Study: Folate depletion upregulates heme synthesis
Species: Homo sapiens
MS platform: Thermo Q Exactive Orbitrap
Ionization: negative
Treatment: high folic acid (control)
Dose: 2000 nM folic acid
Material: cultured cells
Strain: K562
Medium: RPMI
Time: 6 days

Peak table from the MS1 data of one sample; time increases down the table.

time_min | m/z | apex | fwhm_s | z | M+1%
0.16 | 76.970 | 2.6e5 | 6 | - | -
0.26 | 135.030 | 2.5e5 | 6 | - | -
0.46 | 166.054 | 4.7e5 | 21 | - | -
0.68 | 116.959 | 1.3e5 | 88 | - | -
0.73 | 166.054 | 5.0e5 | 17 | - | -
0.76 | 76.970 | 2.8e5 | 8 | - | -
0.83 | 166.054 | 4.8e5 | 8 | - | -
0.83 | 100.986 | 3.5e5 | 28 | - | -
0.91 | 96.977 | 1.0e5 | 52 | - | -
0.94 | 166.054 | 5.2e5 | 320 | - | -
0.94 | 95.980 | 1.5e5 | 38 | - | -
0.99 | 135.030 | 2.3e5 | 15 | - | -
1.24 | 100.986 | 3.0e5 | 18 | - | -
1.28 | 95.980 | 1.6e5 | 20 | - | -
1.59 | 463.264 | 2.7e5 | 5 | 2 | 57
1.59 | 465.304 | 1.8e5 | 7 | - | -
1.59 | 393.769 | 1.4e5 | 9 | 2 | 49
1.61 | 836.548 | 8.0e5 | 11 | 1 | 43
1.61 | 834.531 | 7.7e5 | 11 | - | -
1.61 | 835.536 | 7.3e5 | 13 | - | -
1.61 | 887.568 | 6.5e5 | 13 | 1 | 44
1.61 | 775.552 | 6.4e5 | 11 | 1 | 45
1.61 | 760.518 | 6.1e5 | 13 | 1 | 33
1.61 | 745.505 | 4.9e5 | 11 | - | -
1.61 | 786.533 | 4.8e5 | 13 | 1 | 48
1.61 | 889.584 | 4.0e5 | 13 | 1 | 41
1.61 | 865.507 | 3.9e5 | 9 | 1 | 53
1.61 | 833.521 | 3.6e5 | 11 | - | -
1.61 | 911.568 | 3.3e5 | 11 | 1 | 54
1.61 | 771.522 | 2.9e5 | 11 | - | -
1.61 | 797.537 | 2.8e5 | 11 | 1 | 36
1.61 | 799.553 | 2.7e5 | 11 | 1 | 49
1.61 | 909.553 | 2.7e5 | 11 | 1 | 55
1.61 | 719.490 | 2.6e5 | 9 | - | -
1.61 | 793.506 | 2.3e5 | 11 | 1 | 50
1.61 | 857.523 | 2.1e5 | 11 | 1 | 56
1.61 | 867.520 | 2.1e5 | 9 | - | -
1.61 | 859.538 | 2.0e5 | 13 | 1 | 56
1.61 | 845.538 | 1.8e5 | 9 | - | -
1.61 | 449.249 | 1.8e5 | 7 | 2 | 51
1.61 | 801.568 | 1.6e5 | 11 | 1 | 75
1.61 | 462.257 | 1.5e5 | 6 | 2 | 58
1.61 | 795.520 | 1.4e5 | 9 | 1 | 53
1.61 | 810.533 | 1.3e5 | 11 | - | -
1.61 | 791.491 | 1.2e5 | 11 | - | -
1.61 | 843.523 | 1.0e5 | 9 | - | -
1.61 | 416.761 | 1.0e5 | 4 | 2 | 35
1.61 | 808.514 | 9.8e4 | 11 | - | -
1.61 | 83.060 | 9.6e4 | 11 | - | -
1.61 | 817.506 | 9.5e4 | 9 | - | -
1.61 | 769.507 | 9.2e4 | 9 | 1 | 44
1.61 | 812.549 | 8.6e4 | 9 | - | -
1.61 | 392.761 | 8.2e4 | 7 | 2 | 42
1.64 | 746.514 | 6.2e5 | 15 | - | -
1.64 | 534.488 | 5.5e5 | 10 | 1 | 35
1.64 | 764.527 | 4.1e5 | 17 | 1 | 49
1.64 | 945.359 | 4.0e5 | 9 | 1 | 70
1.64 | 697.294 | 2.7e5 | 7 | 1 | 43
1.64 | 892.574 | 2.5e5 | 15 | 1 | 53
1.64 | 772.530 | 2.5e5 | 15 | - | -
1.64 | 273.127 | 2.4e5 | 12 | 2 | 32
1.64 | 239.059 | 1.9e5 | 17 | - | -
1.64 | 852.581 | 1.9e5 | 15 | 1 | 45
1.64 | 758.574 | 1.8e5 | 17 | 1 | 36
1.64 | 832.610 | 1.7e5 | 37 | 1 | 60
1.64 | 854.596 | 1.6e5 | 15 | 1 | 47
1.64 | 223.028 | 1.4e5 | 14 | - | -
1.64 | 896.604 | 1.3e5 | 13 | 1 | 58
1.64 | 409.311 | 1.2e5 | 7 | - | -
1.64 | 674.487 | 1.1e5 | 36 | - | -
1.64 | 728.527 | 1.1e5 | 13 | - | -
1.64 | 814.564 | 1.0e5 | 13 | - | -
1.64 | 736.495 | 9.8e4 | 13 | 1 | 47
1.64 | 725.514 | 8.8e4 | 15 | 1 | 71
1.66 | 536.504 | 3.5e5 | 10 | 1 | 40
1.66 | 699.498 | 3.1e5 | 24 | 1 | 59
1.66 | 421.226 | 2.6e5 | 12 | 1 | 33
1.66 | 365.343 | 2.1e5 | 10 | 1 | 33
1.66 | 311.295 | 8.9e4 | 10 | - | -
1.66 | 367.358 | 8.8e4 | 12 | 1 | 29
1.68 | 722.516 | 6.5e5 | 15 | 1 | 45
1.68 | 806.595 | 6.2e5 | 37 | 1 | 47
1.68 | 868.575 | 6.2e5 | 15 | 1 | 45
1.68 | 844.576 | 6.0e5 | 15 | 1 | 44
1.68 | 842.560 | 5.8e5 | 15 | 1 | 43
1.68 | 716.526 | 4.8e5 | 19 | 1 | 44
1.68 | 866.560 | 4.3e5 | 15 | 1 | 48
1.68 | 804.579 | 4.2e5 | 30 | 1 | 43
1.68 | 309.280 | 3.8e5 | 10 | 1 | 21
1.68 | 778.564 | 3.1e5 | 24 | 1 | 54
1.68 | 870.590 | 2.8e5 | 15 | 1 | 42
1.68 | 750.548 | 2.7e5 | 15 | 1 | 43
1.68 | 894.590 | 2.6e5 | 13 | 1 | 53
1.68 | 720.499 | 2.4e5 | 17 | 1 | 67
1.68 | 644.600 | 2.4e5 | 11 | 1 | 46
1.68 | 91.178 | 2.4e5 | 22 | - | -
1.68 | 840.544 | 2.2e5 | 15 | 1 | 52
1.68 | 874.622 | 2.1e5 | 34 | 1 | 42
1.68 | 91.176 | 1.7e5 | 19 | - | -
1.68 | 828.580 | 1.5e5 | 17 | 1 | 54
1.68 | 826.564 | 1.5e5 | 13 | 1 | 45
1.68 | 337.311 | 1.4e5 | 9 | 1 | 23
1.68 | 872.606 | 1.4e5 | 17 | 1 | 44
1.68 | 688.495 | 1.4e5 | 13 | - | -
1.68 | 816.543 | 1.4e5 | 13 | 1 | 58
1.68 | 830.595 | 1.4e5 | 15 | 1 | 52
1.68 | 646.616 | 1.3e5 | 13 | - | -
1.68 | 740.526 | 1.1e5 | 15 | 1 | 48
1.68 | 698.516 | 1.1e5 | 14 | - | -
1.68 | 91.289 | 1.0e5 | 17 | - | -
1.68 | 832.573 | 1.0e5 | 22 | - | -
1.68 | 94.068 | 9.2e4 | 17 | - | -
1.68 | 305.248 | 8.4e4 | 11 | - | -
1.68 | 834.587 | 8.4e4 | 15 | 1 | 51
1.68 | 807.507 | 8.3e4 | 11 | - | -
1.68 | 88.063 | 8.2e4 | 15 | - | -
1.70 | 329.248 | 1.8e5 | 11 | 1 | 21
1.70 | 671.467 | 1.6e5 | 17 | 1 | 46
1.70 | 645.451 | 1.3e5 | 16 | 1 | 45
1.70 | 689.476 | 1.1e5 | 13 | 1 | 59
1.70 | 672.499 | 8.7e4 | 16 | - | -
1.70 | 353.200 | 8.5e4 | 12 | 1 | 29
1.71 | 766.527 | 7.5e5 | 19 | 1 | 42
1.71 | 265.148 | 7.2e5 | 10 | 1 | 14
1.71 | 700.532 | 3.9e5 | 15 | 1 | 40
1.71 | 327.233 | 3.3e5 | 12 | 1 | 23
1.71 | 714.511 | 3.0e5 | 15 | 1 | 49
1.71 | 744.556 | 2.9e5 | 19 | 1 | 40
1.71 | 673.484 | 2.5e5 | 23 | - | -
1.71 | 509.288 | 1.9e5 | 11 | 1 | 23
1.71 | 806.558 | 1.9e5 | 15 | 1 | 46
1.71 | 726.547 | 1.6e5 | 17 | 1 | 46
1.71 | 269.248 | 1.5e5 | 10 | 1 | 26
1.71 | 307.264 | 1.3e5 | 10 | 1 | 18
1.71 | 730.542 | 9.3e4 | 15 | 1 | 53
1.73 | 388.155 | 2.1e5 | 12 | 1 | 24
1.73 | 309.174 | 1.8e5 | 11 | 1 | 12
1.73 | 279.233 | 1.4e5 | 13 | 1 | 27
1.75 | 763.565 | 8.4e5 | 32 | 1 | 43
1.75 | 253.217 | 3.9e5 | 14 | 1 | 17
1.75 | 303.233 | 2.3e5 | 15 | - | -
1.75 | 761.550 | 2.2e5 | 28 | 1 | 49
1.75 | 343.170 | 1.0e5 | 8 | 1 | 30
1.75 | 390.240 | 8.9e4 | 9 | - | -
1.77 | 241.217 | 2.7e5 | 14 | - | -
1.77 | 301.217 | 8.6e4 | 13 | - | -
1.78 | 227.201 | 7.5e5 | 12 | 1 | 15
1.78 | 164.084 | 1.2e5 | 13 | - | -
1.78 | 271.227 | 1.1e5 | 13 | - | -
1.78 | 616.473 | 1.1e5 | 30 | 1 | 41
1.78 | 482.175 | 1.1e5 | 12 | - | -
1.80 | 297.061 | 8.3e5 | 8 | 1 | 13
1.80 | 299.259 | 1.0e5 | 13 | - | -
1.82 | 199.170 | 5.5e5 | 13 | - | -
1.82 | 327.036 | 4.6e5 | 9 | 1 | 13
1.82 | 597.305 | 1.7e5 | 16 | 1 | 34
1.82 | 464.314 | 1.5e5 | 18 | 1 | 38
1.82 | 221.154 | 1.3e5 | 16 | - | -
1.82 | 399.057 | 1.3e5 | 13 | - | -
1.82 | 225.186 | 9.4e4 | 11 | - | -
1.82 | 205.149 | 9.2e4 | 9 | - | -
1.84 | 345.083 | 5.3e5 | 9 | 1 | 17
1.84 | 299.041 | 4.9e5 | 9 | 1 | 15
1.84 | 480.309 | 4.2e5 | 18 | - | -
1.84 | 297.025 | 1.3e5 | 9 | - | -
1.84 | 628.327 | 1.3e5 | 18 | 1 | 30
1.84 | 488.105 | 1.1e5 | 11 | - | -
1.84 | 555.111 | 1.1e5 | 9 | 1 | 22
1.84 | 522.283 | 1.0e5 | 18 | - | -
1.86 | 329.051 | 6.5e5 | 12 | 1 | 14
1.86 | 368.062 | 6.1e5 | 15 | 1 | 18
1.86 | 413.072 | 4.8e5 | 8 | 1 | 12
1.86 | 257.066 | 2.3e5 | 9 | - | -
1.86 | 343.067 | 1.7e5 | 13 | - | -
1.86 | 242.043 | 1.6e5 | 6 | - | -
1.86 | 299.201 | 1.5e5 | 11 | - | -
1.86 | 220.178 | 1.4e5 | 29 | - | -
1.86 | 460.109 | 1.2e5 | 9 | - | -
1.86 | 469.062 | 1.1e5 | 9 | - | -
1.86 | 604.326 | 1.1e5 | 17 | - | -
1.86 | 630.343 | 1.0e5 | 18 | 1 | 41
1.86 | 309.025 | 9.7e4 | 13 | - | -
1.86 | 457.235 | 8.8e4 | 16 | - | -
1.86 | 387.057 | 8.2e4 | 16 | - | -
1.86 | 236.096 | 8.2e4 | 6 | - | -
1.88 | 582.342 | 6.3e5 | 16 | 1 | 27
1.88 | 382.078 | 3.5e5 | 13 | - | -
1.88 | 478.294 | 2.6e5 | 17 | 1 | 31
1.88 | 328.013 | 2.0e5 | 9 | - | -
1.89 | 435.252 | 2.6e5 | 18 | 1 | 24
1.89 | 437.267 | 2.0e5 | 17 | 1 | 28
1.89 | 255.014 | 1.8e5 | 15 | - | -
1.89 | 599.321 | 1.3e5 | 18 | 1 | 39
1.89 | 211.134 | 1.2e5 | 9 | - | -
1.89 | 308.041 | 1.1e5 | 27 | - | -
1.89 | 400.052 | 1.1e5 | 11 | - | -
1.89 | 481.313 | 1.1e5 | 22 | - | -
1.89 | 540.330 | 1.0e5 | 15 | - | -
1.89 | 403.089 | 1.0e5 | 11 | - | -
1.89 | 331.142 | 8.6e4 | 9 | - | -
